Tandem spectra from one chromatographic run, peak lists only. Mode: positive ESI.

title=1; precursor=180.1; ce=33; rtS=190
m/z (Th)	relative abundance
123.0	3
132.0	12
133.0	53
134.1	47
135.0	8
147.0	10
147.9	4
151.0	5
152.1	3
161.0	9
162.1	12
163.0	100
180.3	2

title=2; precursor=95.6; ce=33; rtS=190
m/z (Th)	relative abundance
94.9	72
95.9	100

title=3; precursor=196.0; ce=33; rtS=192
m/z (Th)	relative abundance
163.1	16
163.8	100
177.1	6
178.0	4
179.0	3
181.9	5

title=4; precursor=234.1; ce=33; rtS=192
m/z (Th)	relative abundance
217.1	100

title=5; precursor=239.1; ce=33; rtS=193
m/z (Th)	relative abundance
83.9	9
105.0	26
119.0	12
133.1	24
151.1	9
182.2	8
183.1	19
192.1	46
193.3	15
194.1	33
195.1	33
197.2	17
203.1	15
206.0	12
206.8	10
207.9	23
210.2	9
212.3	14
220.1	68
221.1	100
222.2	22
223.1	9

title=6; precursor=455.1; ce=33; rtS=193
m/z (Th)	relative abundance
239.1	100

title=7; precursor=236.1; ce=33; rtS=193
m/z (Th)	relative abundance
217.1	4
218.1	100
219.0	17

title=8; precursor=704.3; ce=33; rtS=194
m/z (Th)	relative abundance
492.4	3
524.2	41
542.3	23
654.4	4
686.4	100

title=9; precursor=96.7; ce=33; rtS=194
m/z (Th)	relative abundance
95.9	77
96.9	100

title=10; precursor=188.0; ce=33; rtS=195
m/z (Th)	relative abundance
170.0	100

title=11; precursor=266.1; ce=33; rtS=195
m/z (Th)	relative abundance
231.1	100

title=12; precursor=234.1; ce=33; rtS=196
m/z (Th)	relative abundance
217.1	100

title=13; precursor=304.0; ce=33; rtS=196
m/z (Th)	relative abundance
199.1	18
285.7	5
286.9	100

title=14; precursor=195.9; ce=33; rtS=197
m/z (Th)	relative abundance
163.1	16
163.9	100
177.1	7
178.1	5
179.1	2
181.7	5

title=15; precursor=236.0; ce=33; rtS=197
m/z (Th)	relative abundance
159.0	100
218.2	14
218.9	9

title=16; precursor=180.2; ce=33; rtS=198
m/z (Th)	relative abundance
132.0	10
133.0	52
134.0	56
135.0	12
147.0	2
148.2	4
151.0	5
160.8	6
162.0	11
163.0	100
180.1	2

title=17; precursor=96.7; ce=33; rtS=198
m/z (Th)	relative abundance
68.9	1
96.9	100

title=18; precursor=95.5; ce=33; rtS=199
m/z (Th)	relative abundance
95.0	66
95.9	100

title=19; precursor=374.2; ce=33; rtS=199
m/z (Th)	relative abundance
126.9	27
144.9	3
157.0	3
171.1	6
175.2	3
189.1	5
194.9	10
199.0	9
213.1	3
217.1	18
231.0	21
235.0	8
243.3	3
248.3	10
249.2	11
266.1	8
303.2	14
320.2	4
321.0	48
337.9	3
339.0	100
356.5	3

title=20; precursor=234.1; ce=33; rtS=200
m/z (Th)	relative abundance
217.1	100

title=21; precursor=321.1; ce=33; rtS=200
m/z (Th)	relative abundance
164.0	2
182.0	100
302.9	30

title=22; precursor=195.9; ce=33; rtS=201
m/z (Th)	relative abundance
163.0	13
163.9	100
177.2	6
178.0	4
179.0	2
181.6	6

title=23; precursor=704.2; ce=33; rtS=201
m/z (Th)	relative abundance
524.2	39
541.6	3
542.3	4
654.5	4
686.3	100

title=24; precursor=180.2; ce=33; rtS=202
m/z (Th)	relative abundance
131.9	9
133.0	59
133.9	66
135.0	12
147.0	3
148.0	4
151.1	4
161.0	10
162.1	32
163.0	100
180.1	3

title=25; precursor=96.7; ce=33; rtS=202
m/z (Th)	relative abundance
95.9	100
96.9	94

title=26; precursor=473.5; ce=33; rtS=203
m/z (Th)	relative abundance
163.0	100
164.1	9
375.5	6

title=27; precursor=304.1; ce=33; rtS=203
m/z (Th)	relative abundance
199.2	18
285.3	5
286.8	100

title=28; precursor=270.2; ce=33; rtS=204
m/z (Th)	relative abundance
83.9	100
224.1	25
225.2	3
251.9	56
253.1	2

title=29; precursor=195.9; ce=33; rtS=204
m/z (Th)	relative abundance
163.3	23
164.1	100
177.0	27
178.1	7
179.1	3
181.8	6

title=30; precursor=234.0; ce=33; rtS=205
m/z (Th)	relative abundance
217.0	100

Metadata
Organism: Nicotiana tabacum
Strain: White Burley
Material: leaf
Method: LC-MS positive ion mode, Thermo LTQ
Data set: M-CMV infected Nicotiana tabacum
Accession: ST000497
